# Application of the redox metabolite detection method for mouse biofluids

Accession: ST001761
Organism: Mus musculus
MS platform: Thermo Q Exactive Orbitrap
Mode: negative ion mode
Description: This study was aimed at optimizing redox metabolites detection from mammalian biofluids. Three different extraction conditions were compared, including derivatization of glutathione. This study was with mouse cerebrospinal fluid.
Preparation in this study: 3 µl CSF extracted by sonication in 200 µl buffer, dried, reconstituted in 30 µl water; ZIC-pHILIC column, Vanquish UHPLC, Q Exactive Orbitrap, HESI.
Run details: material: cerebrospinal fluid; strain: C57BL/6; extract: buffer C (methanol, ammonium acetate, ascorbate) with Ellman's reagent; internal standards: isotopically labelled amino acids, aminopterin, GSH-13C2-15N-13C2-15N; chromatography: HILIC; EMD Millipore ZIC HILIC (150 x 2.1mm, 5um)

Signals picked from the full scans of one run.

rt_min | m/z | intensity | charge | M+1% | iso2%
5.80 | 394.777 | 1.8e5 | - | - | -
5.80 | 395.188 | 1.3e5 | - | - | -
5.80 | 390.052 | 1.2e5 | - | - | -
5.80 | 257.959 | 1.1e5 | - | - | -
5.80 | 456.956 | 1.1e5 | - | - | -
5.83 | 233.039 | 1.1e6 | 1 | 10 | -
5.83 | 254.025 | 2.6e5 | - | - | -
5.83 | 347.039 | 2.1e5 | - | - | -
5.83 | 267.084 | 1.7e5 | - | - | -
5.83 | 383.061 | 1.7e5 | - | - | -
5.83 | 321.014 | 1.4e5 | - | - | -
5.83 | 227.005 | 1.1e5 | - | - | -
5.83 | 583.037 | 1.1e5 | - | - | -
5.85 | 257.977 | 1.2e6 | - | - | -
5.85 | 111.012 | 9.1e5 | - | - | -
5.85 | 229.987 | 5.4e5 | - | - | -
5.85 | 303.984 | 3.8e5 | - | - | -
5.85 | 89.020 | 2.1e5 | - | - | -
5.85 | 306.975 | 1.6e5 | - | - | -
5.87 | 228.018 | 3.7e5 | - | - | -
5.87 | 253.225 | 2.7e5 | - | - | -
5.87 | 261.987 | 2.0e5 | - | - | -
5.88 | 233.037 | 1.3e6 | 1 | 12 | -
5.88 | 255.240 | 1.1e6 | - | - | -
5.88 | 274.008 | 1.0e6 | - | - | -
5.88 | 135.975 | 9.6e5 | - | - | -
5.88 | 85.032 | 7.7e5 | - | - | -
5.88 | 99.011 | 7.3e5 | - | - | -
5.88 | 289.045 | 6.4e5 | 1 | 9 | -
5.88 | 283.272 | 2.7e5 | - | - | -
5.88 | 382.977 | 2.6e5 | - | - | -
5.88 | 339.211 | 2.0e5 | - | - | -
5.88 | 295.003 | 1.7e5 | - | - | -
5.88 | 282.260 | 1.5e5 | - | - | -
5.88 | 596.013 | 1.2e5 | - | - | -
5.88 | 364.007 | 1.1e5 | - | - | -
5.90 | 395.015 | 1.9e6 | - | - | -
5.90 | 258.003 | 1.4e6 | - | - | -
5.90 | 395.030 | 1.2e6 | - | - | -
5.90 | 365.024 | 4.0e5 | - | - | -
5.90 | 308.998 | 3.1e5 | - | - | -
5.90 | 258.018 | 2.2e5 | - | - | -
5.90 | 260.007 | 1.8e5 | - | - | -
5.90 | 390.061 | 1.3e5 | - | - | -
5.90 | 365.047 | 1.2e5 | - | - | -
5.90 | 307.030 | 1.1e5 | - | - | -
5.90 | 366.006 | 8.6e5 | - | - | -
5.90 | 112.991 | 7.0e5 | - | - | -
5.90 | 311.178 | 2.7e5 | - | - | -
5.90 | 279.241 | 1.4e5 | - | - | -
5.90 | 372.969 | 1.2e5 | - | - | -
5.93 | 229.995 | 2.2e6 | 1 | 11 | -
5.93 | 102.023 | 4.2e5 | - | - | -
5.93 | 273.987 | 3.7e5 | 1 | 22 | -
5.93 | 227.211 | 3.5e5 | - | - | -
5.93 | 367.005 | 3.2e5 | - | - | -
5.93 | 395.058 | 2.0e5 | - | - | -
5.93 | 261.990 | 1.7e5 | - | - | -
5.93 | 227.014 | 1.2e5 | - | - | -
5.93 | 197.037 | 1.1e5 | - | - | -
5.95 | 261.000 | 8.4e5 | 1 | 12 | -
5.95 | 228.020 | 3.5e5 | - | - | -
5.95 | 260.990 | 2.7e5 | - | - | -
5.95 | 394.884 | 2.2e5 | - | - | -
5.95 | 531.959 | 1.3e5 | - | - | -
5.95 | 255.241 | 1.1e6 | 1 | 23 | -
5.95 | 587.011 | 7.5e5 | 1 | 29 | 15
5.95 | 350.986 | 6.9e5 | - | - | -
5.95 | 276.996 | 4.6e5 | - | - | -
5.95 | 325.194 | 3.1e5 | - | - | -
5.95 | 196.985 | 2.7e5 | - | - | -
5.95 | 398.968 | 2.5e5 | - | - | -
5.95 | 288.050 | 2.4e5 | - | - | -
5.95 | 394.912 | 2.2e5 | - | - | -
5.95 | 241.225 | 2.0e5 | - | - | -
5.95 | 115.042 | 1.7e5 | - | - | -
5.95 | 373.034 | 1.7e5 | - | - | -
5.95 | 415.022 | 1.6e5 | - | - | -
5.95 | 151.985 | 1.5e5 | - | - | -
5.95 | 154.967 | 1.3e5 | - | - | -
5.95 | 292.974 | 1.1e5 | - | - | -
5.95 | 166.060 | 1.1e5 | - | - | -
5.97 | 394.955 | 1.5e6 | - | - | -
5.97 | 395.039 | 3.6e5 | - | - | -
5.98 | 233.038 | 2.0e6 | - | - | -
5.98 | 259.993 | 1.7e6 | - | - | -
5.98 | 145.019 | 6.9e5 | - | - | -
5.98 | 230.017 | 3.7e5 | - | - | -
5.98 | 265.156 | 2.2e5 | - | - | -
5.98 | 241.028 | 1.6e5 | - | - | -
5.98 | 163.030 | 1.5e5 | - | - | -
5.98 | 182.015 | 1.3e5 | - | - | -
5.98 | 293.187 | 1.2e5 | - | - | -
5.98 | 276.005 | 1.1e5 | - | - | -
5.98 | 367.010 | 1.1e5 | - | - | -
6.00 | 391.046 | 1.9e6 | 1 | 15 | 3
6.00 | 347.037 | 8.3e5 | 1 | 14 | -
6.00 | 416.960 | 6.9e5 | 1 | 17 | -
6.00 | 254.023 | 5.1e5 | - | - | -
6.00 | 366.998 | 4.6e5 | - | - | -
